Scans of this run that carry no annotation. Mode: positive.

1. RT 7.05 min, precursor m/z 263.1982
{"peaks": {"110.012": 85, "123.117": 85, "238.130": 270, "245.222": 217, "260.124": 174, "261.107": 153, "263.197": 999}}

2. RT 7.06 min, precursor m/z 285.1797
{"peaks": {"117.069": 65, "124.121": 39, "126.054": 55, "136.119": 81, "143.103": 55, "149.130": 49, "149.867": 96, "151.151": 106, "157.126": 36, "167.150": 78, "181.155": 57, "191.172": 49, "205.197": 90, "206.195": 46, "209.187": 36, "221.191": 58, "223.131": 67, "223.200": 48, "224.211": 67, "225.211": 75, "241.100": 38, "245.190": 59, "259.079": 36, "269.187": 52, "269.249": 61, "282.012": 54, "283.096": 33, "285.180": 999}}

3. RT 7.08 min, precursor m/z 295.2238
{"peaks": {"109.093": 188, "125.132": 315, "153.125": 266, "163.148": 279, "250.861": 176, "250.924": 194, "251.201": 266, "257.189": 254, "257.250": 279, "275.245": 164, "289.021": 200, "293.082": 248, "293.160": 224, "293.205": 182, "295.227": 999}}

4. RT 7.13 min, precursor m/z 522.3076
{"peaks": {"98.873": 117, "105.071": 117, "145.131": 168, "161.057": 109, "166.850": 104, "217.181": 80, "218.209": 113, "255.234": 109, "256.245": 91, "273.174": 151, "281.248": 80, "282.200": 82, "283.180": 80, "285.191": 102, "286.182": 80, "291.163": 117, "300.109": 77, "307.257": 86, "321.235": 100, "394.683": 111, "442.238": 77, "465.210": 86, "483.191": 80, "486.781": 86, "487.286": 86, "519.982": 97, "520.306": 117, "522.308": 999}}

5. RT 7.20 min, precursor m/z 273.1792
{"peaks": {"96.085": 83, "109.101": 99, "173.155": 67, "192.177": 101, "203.106": 115, "210.194": 97, "212.205": 173, "213.209": 65, "229.216": 59, "230.217": 290, "248.232": 81, "254.010": 97, "257.246": 90, "269.840": 88, "271.159": 103, "273.180": 999}}

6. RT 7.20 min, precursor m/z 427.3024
{"peaks": {"151.090": 30, "161.130": 41, "203.009": 53, "218.038": 58, "270.209": 50, "273.168": 42, "279.238": 42, "281.117": 47, "289.132": 60, "301.057": 31, "307.204": 46, "309.111": 54, "321.983": 58, "329.097": 31, "347.301": 37, "367.245": 41, "377.430": 47, "379.319": 42, "381.233": 57, "382.867": 37, "384.309": 44, "385.172": 35, "410.685": 54, "419.154": 34, "424.274": 50, "425.280": 35, "425.674": 56, "427.302": 999}}

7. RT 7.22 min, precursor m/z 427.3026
{"peaks": {"175.151": 57, "219.206": 132, "239.040": 132, "258.285": 107, "277.246": 145, "280.037": 50, "281.240": 53, "285.223": 122, "285.287": 31, "289.223": 154, "311.302": 148, "312.258": 116, "324.328": 145, "339.193": 63, "347.299": 79, "350.938": 135, "353.254": 88, "367.180": 101, "369.319": 295, "380.386": 119, "385.164": 126, "397.031": 69, "397.245": 116, "420.320": 63, "425.120": 170, "425.223": 50, "425.272": 198, "427.302": 999}}

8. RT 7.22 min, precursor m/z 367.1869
{"peaks": {"132.102": 77, "133.094": 47, "133.110": 42, "142.932": 42, "163.109": 77, "175.149": 77, "176.894": 123, "217.192": 84, "221.220": 82, "247.251": 133, "257.227": 107, "268.961": 91, "285.183": 119, "297.256": 93, "300.691": 105, "301.216": 86, "303.687": 77, "321.248": 63, "329.166": 82, "340.224": 68, "343.178": 102, "363.187": 44, "364.272": 58, "365.147": 98, "365.214": 205, "365.264": 999, "367.189": 671}}

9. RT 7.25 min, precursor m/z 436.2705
{"peaks": {"124.963": 156, "177.111": 41, "181.120": 177, "197.050": 206, "213.047": 53, "239.144": 123, "240.150": 234, "257.195": 243, "298.180": 107, "301.219": 160, "323.181": 148, "324.198": 132, "354.160": 177, "365.268": 127, "366.262": 193, "367.192": 329, "368.193": 164, "379.180": 160, "385.195": 99, "388.319": 107, "397.199": 304, "397.253": 115, "397.332": 144, "398.233": 66, "411.924": 210, "434.246": 226, "434.756": 185, "436.275": 999}}

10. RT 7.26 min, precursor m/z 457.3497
{"peaks": {"121.100": 217, "145.076": 102, "145.098": 213, "207.062": 208, "223.181": 194, "264.754": 134, "285.216": 157, "286.286": 208, "323.203": 213, "331.216": 130, "334.121": 148, "344.215": 162, "371.265": 194, "374.266": 106, "383.751": 134, "385.027": 236, "387.253": 208, "391.191": 264, "397.298": 125, "411.068": 171, "419.232": 125, "421.345": 185, "423.288": 250, "429.857": 222, "443.976": 185, "455.314": 296, "455.380": 194, "457.349": 999}}

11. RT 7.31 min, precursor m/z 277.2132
{"peaks": {"121.023": 33, "209.074": 40, "229.129": 165, "236.098": 178, "243.212": 175, "256.054": 109, "258.281": 135, "272.005": 135, "274.916": 112, "275.158": 139, "277.211": 999}}

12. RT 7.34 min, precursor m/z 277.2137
{"peaks": {"126.080": 90, "147.078": 90, "176.873": 84, "221.005": 98, "230.260": 82, "247.790": 22, "263.241": 104, "274.780": 40, "275.126": 72, "275.164": 98, "275.271": 72, "277.214": 999}}

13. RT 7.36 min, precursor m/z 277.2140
{"peaks": {"131.024": 87, "140.954": 139, "161.130": 33, "189.072": 120, "204.111": 79, "235.166": 96, "277.214": 999}}

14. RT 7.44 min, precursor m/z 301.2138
{"peaks": {"84.063": 113, "85.110": 89, "109.101": 143, "109.993": 89, "113.125": 131, "129.931": 125, "151.146": 101, "158.173": 30, "165.170": 122, "210.152": 92, "211.201": 95, "217.198": 104, "218.197": 176, "225.226": 89, "229.216": 83, "230.106": 194, "243.162": 39, "247.161": 98, "253.210": 107, "273.198": 119, "277.117": 143, "282.186": 81, "294.870": 57, "298.672": 69, "299.194": 999, "299.253": 116}}

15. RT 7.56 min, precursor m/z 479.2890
{"peaks": {"107.084": 19, "133.087": 21, "149.893": 16, "177.098": 19, "186.128": 23, "215.117": 20, "283.186": 16, "283.266": 45, "284.178": 19, "288.151": 19, "329.317": 18, "349.281": 17, "367.287": 15, "386.164": 15, "396.780": 23, "404.160": 14, "409.141": 14, "413.331": 16, "475.160": 24, "476.263": 18, "479.289": 999}}

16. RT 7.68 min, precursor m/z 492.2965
{"peaks": {"127.113": 50, "156.956": 54, "201.108": 35, "207.176": 34, "215.141": 50, "225.127": 52, "235.090": 53, "256.219": 48, "270.023": 54, "274.133": 35, "287.210": 32, "309.283": 66, "341.249": 40, "373.193": 37, "375.276": 47, "381.194": 37, "381.291": 45, "383.911": 46, "428.187": 36, "431.249": 47, "444.177": 44, "472.453": 54, "489.328": 38, "489.824": 31, "490.322": 40, "490.395": 34, "492.296": 999}}

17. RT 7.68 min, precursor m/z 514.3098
{"peaks": {"133.090": 105, "199.112": 95, "230.786": 107, "235.166": 107, "249.158": 102, "309.275": 211, "326.258": 109, "327.230": 102, "354.253": 93, "365.687": 102, "371.247": 128, "375.199": 102, "389.280": 91, "397.265": 170, "408.768": 107, "413.319": 109, "428.426": 167, "439.283": 93, "447.308": 102, "454.348": 91, "454.921": 91, "483.773": 91, "504.298": 109, "511.346": 109, "511.803": 114, "512.303": 105, "514.311": 999}}

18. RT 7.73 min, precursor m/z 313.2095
{"peaks": {"135.156": 759, "139.140": 629, "148.058": 721, "156.818": 759, "181.194": 666, "184.935": 500, "231.262": 666, "267.279": 999, "269.307": 555, "281.772": 740, "295.241": 795, "309.826": 278, "311.311": 592}}

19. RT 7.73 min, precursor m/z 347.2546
{"peaks": {"109.121": 271, "117.017": 389, "150.810": 305, "250.870": 288, "271.300": 389, "280.998": 330, "283.335": 279, "290.862": 288, "294.113": 279, "301.277": 500, "327.361": 313, "333.276": 406, "338.142": 372, "343.684": 212, "345.308": 999, "345.357": 339, "347.254": 356}}

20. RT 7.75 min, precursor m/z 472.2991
{"peaks": {"185.138": 229, "203.223": 212, "211.208": 235, "221.241": 247, "239.236": 317, "250.268": 153, "265.307": 323, "279.271": 223, "335.252": 135, "339.354": 200, "405.376": 223, "406.380": 147, "419.338": 176, "441.420": 259, "464.798": 270, "469.423": 217, "470.385": 999, "470.446": 217, "470.549": 159, "470.724": 288}}

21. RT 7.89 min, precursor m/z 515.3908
{"peaks": {"202.225": 70, "257.246": 80, "272.225": 78, "291.887": 87, "311.025": 80, "313.216": 63, "329.166": 81, "347.227": 72, "365.025": 69, "371.257": 78, "373.262": 61, "375.172": 76, "378.897": 85, "385.219": 90, "413.898": 63, "451.261": 72, "455.332": 80, "471.316": 80, "473.254": 70, "481.316": 94, "493.001": 90, "496.090": 85, "507.351": 96, "512.620": 108, "512.988": 116, "513.281": 89, "513.354": 116, "515.391": 999}}

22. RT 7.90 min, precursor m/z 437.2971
{"peaks": {"143.857": 67, "159.008": 52, "215.185": 71, "239.151": 67, "246.948": 85, "285.970": 100, "301.192": 77, "314.206": 64, "321.852": 46, "328.231": 75, "354.302": 64, "367.276": 52, "370.219": 52, "371.234": 56, "373.235": 82, "377.210": 67, "391.211": 52, "393.339": 57, "397.297": 51, "412.705": 23, "420.386": 84, "423.362": 56, "429.329": 36, "431.745": 33, "434.329": 39, "435.309": 48, "435.720": 95, "437.302": 999}}

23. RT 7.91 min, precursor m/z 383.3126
{"peaks": {"139.113": 24, "144.978": 31, "149.025": 25, "151.149": 20, "154.985": 33, "188.108": 20, "202.027": 21, "213.059": 26, "246.848": 18, "259.897": 19, "298.325": 27, "311.271": 24, "313.220": 19, "320.799": 20, "321.306": 22, "321.331": 29, "325.264": 22, "338.340": 110, "339.346": 24, "340.349": 18, "341.176": 21, "342.176": 22, "349.367": 18, "351.196": 18, "375.153": 24, "381.294": 73, "381.338": 22, "383.313": 999}}

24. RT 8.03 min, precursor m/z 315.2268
{"peaks": {"95.088": 64, "118.098": 20, "130.124": 49, "133.165": 46, "149.052": 24, "221.792": 35, "222.804": 31, "222.908": 20, "244.238": 75, "248.047": 22, "254.242": 60, "271.264": 83, "272.266": 218, "273.260": 71, "277.213": 46, "277.243": 47, "277.972": 71, "295.188": 82, "297.202": 82, "311.345": 58, "313.297": 42, "315.227": 999}}

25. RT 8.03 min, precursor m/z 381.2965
{"peaks": {"90.979": 78, "109.101": 49, "110.037": 82, "119.126": 53, "141.967": 74, "149.098": 58, "190.163": 76, "206.907": 55, "253.243": 84, "271.271": 90, "282.885": 37, "284.803": 68, "307.734": 58, "315.231": 317, "316.228": 53, "320.168": 88, "324.187": 51, "347.687": 62, "352.263": 60, "363.320": 62, "364.322": 64, "366.430": 95, "379.222": 90, "379.280": 90, "379.349": 86, "379.467": 43, "381.298": 999}}

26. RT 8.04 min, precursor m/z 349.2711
{"peaks": {"204.897": 39, "215.921": 49, "223.128": 62, "247.286": 47, "260.741": 59, "285.159": 35, "291.156": 51, "309.217": 47, "311.865": 56, "334.153": 28, "343.964": 87, "346.352": 32, "347.175": 31, "347.220": 49, "347.260": 99, "349.272": 999}}

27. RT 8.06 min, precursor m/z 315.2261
{"peaks": {"116.929": 170, "139.136": 191, "262.827": 166, "272.275": 240, "273.988": 162, "312.350": 153, "313.230": 137, "313.346": 162, "315.227": 999}}

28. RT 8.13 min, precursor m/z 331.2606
{"peaks": {"135.155": 803, "247.290": 999, "250.875": 607, "289.328": 627, "300.350": 862, "311.365": 862, "313.711": 392, "316.315": 470, "328.095": 509}}

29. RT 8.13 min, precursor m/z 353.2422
{"peaks": {"114.101": 618, "137.138": 840, "149.157": 317, "159.895": 840, "189.005": 999, "215.174": 555, "239.046": 491, "247.281": 523, "266.324": 634, "284.332": 792, "292.336": 412, "293.238": 856, "295.342": 507, "313.355": 523, "314.353": 618, "315.307": 555, "331.371": 824, "331.895": 333, "333.369": 713, "334.948": 523, "347.745": 301, "349.031": 476, "349.667": 428, "350.408": 634, "350.740": 428, "351.269": 571, "351.307": 777, "351.366": 365}}

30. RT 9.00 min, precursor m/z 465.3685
{"peaks": {"117.949": 21, "135.885": 31, "144.880": 28, "215.255": 40, "273.060": 31, "287.206": 30, "301.814": 46, "303.223": 24, "346.779": 26, "368.677": 28, "379.885": 24, "387.300": 23, "394.655": 35, "397.296": 25, "398.154": 32, "401.293": 30, "411.359": 33, "424.173": 31, "424.448": 21, "448.116": 22, "458.349": 43, "460.995": 40, "462.235": 28, "462.402": 39, "463.262": 29, "463.348": 22, "463.417": 33, "465.371": 999}}

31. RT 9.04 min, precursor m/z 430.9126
{"peaks": {"80.110": 31, "102.851": 102, "125.164": 86, "143.172": 125, "158.962": 186, "162.873": 65, "163.797": 67, "225.842": 78, "226.952": 999, "227.957": 84, "228.963": 63, "320.867": 112, "361.210": 74, "362.191": 84, "362.921": 133, "365.345": 57, "388.186": 67, "428.216": 129, "428.291": 53, "428.320": 29, "429.169": 43}}

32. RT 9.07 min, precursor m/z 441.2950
{"peaks": {"226.950": 182, "371.161": 232, "425.384": 136, "437.084": 145, "438.502": 177, "439.341": 91, "439.513": 173, "441.299": 999}}

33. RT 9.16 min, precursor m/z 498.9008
{"peaks": {"134.134": 74, "138.117": 79, "158.960": 138, "172.941": 81, "195.097": 132, "222.130": 81, "226.952": 999, "228.959": 83, "263.125": 74, "294.940": 106, "294.947": 72, "327.828": 74, "343.142": 94, "362.827": 83, "362.931": 221, "363.317": 98, "388.845": 94, "429.049": 106, "430.913": 100, "433.368": 77, "434.944": 89, "440.348": 74, "447.721": 81, "448.003": 79, "457.119": 113, "496.503": 70, "496.565": 85, "497.361": 102}}

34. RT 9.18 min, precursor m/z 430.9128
{"peaks": {"158.958": 128, "159.030": 141, "194.785": 53, "226.950": 999, "227.279": 122, "227.959": 197, "277.107": 151, "292.924": 82, "294.934": 171, "305.211": 89, "362.936": 115, "400.173": 135, "428.310": 76, "428.372": 161, "429.308": 161}}

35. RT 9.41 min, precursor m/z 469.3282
{"peaks": {"195.099": 137, "295.119": 123, "334.258": 99, "351.882": 65, "378.207": 116, "399.166": 192, "401.293": 103, "403.233": 103, "432.741": 62, "449.397": 103, "460.772": 113, "466.295": 99, "466.367": 133, "467.319": 130, "467.376": 236, "469.322": 999}}

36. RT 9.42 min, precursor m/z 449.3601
{"peaks": {"76.932": 171, "82.904": 283, "128.950": 214, "132.830": 251, "178.991": 224, "201.054": 208, "226.953": 267, "242.929": 203, "243.945": 171, "259.020": 262, "259.104": 75, "361.028": 96, "361.168": 32, "379.900": 214, "381.299": 107, "382.288": 630, "447.268": 171, "447.331": 272, "447.380": 262, "449.359": 999}}

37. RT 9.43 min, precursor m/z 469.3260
{"peaks": {"123.044": 143, "226.943": 103, "235.059": 81, "266.148": 105, "298.346": 97, "302.942": 70, "319.805": 105, "365.249": 86, "401.289": 97, "405.230": 132, "409.029": 108, "448.744": 95, "462.847": 57, "466.354": 140, "466.511": 89, "467.353": 84, "467.384": 67, "469.331": 999}}

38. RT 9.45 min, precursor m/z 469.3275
{"peaks": {"292.057": 143, "328.679": 165, "373.093": 103, "466.318": 75, "466.370": 125, "466.549": 125, "467.535": 137, "469.330": 999}}

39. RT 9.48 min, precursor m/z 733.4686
{"peaks": {"123.075": 90, "158.970": 92, "200.099": 78, "226.791": 105, "226.953": 174, "362.922": 107, "430.928": 125, "540.656": 107, "631.374": 86, "634.866": 119, "667.570": 80, "668.507": 80, "668.666": 105, "669.468": 168, "697.425": 84, "698.981": 127, "700.471": 92, "710.102": 131, "710.446": 92, "713.394": 92, "729.554": 158, "730.791": 92, "730.970": 86, "731.410": 84, "731.453": 113, "731.579": 92, "731.615": 137, "733.470": 999}}

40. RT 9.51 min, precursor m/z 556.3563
{"peaks": {"116.944": 115, "210.181": 92, "216.926": 110, "256.239": 107, "282.283": 117, "325.274": 105, "329.249": 62, "353.153": 87, "353.894": 77, "368.070": 97, "420.880": 67, "443.528": 85, "501.442": 115, "531.367": 247, "531.449": 137, "531.720": 130, "534.877": 62, "536.503": 117, "543.385": 82, "553.387": 90, "553.477": 122, "553.524": 80, "553.879": 107, "554.450": 77, "554.496": 75, "554.591": 67, "556.353": 999}}

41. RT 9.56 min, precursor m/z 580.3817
{"peaks": {"168.103": 260, "174.940": 260, "189.091": 212, "226.955": 240, "242.920": 185, "243.942": 260, "265.272": 390, "266.856": 294, "290.243": 267, "298.300": 260, "305.239": 246, "312.279": 335, "407.139": 219, "437.295": 287, "501.601": 192, "545.399": 240, "553.147": 417, "565.531": 240, "577.411": 253, "577.477": 698, "578.236": 226, "578.364": 452, "578.429": 246, "578.478": 616, "578.559": 219, "578.867": 917, "580.386": 999}}

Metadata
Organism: Homo sapiens
MS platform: maXis
Preparation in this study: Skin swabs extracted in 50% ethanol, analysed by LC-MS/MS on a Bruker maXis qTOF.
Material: facial skin swab
Time: day 6
Project: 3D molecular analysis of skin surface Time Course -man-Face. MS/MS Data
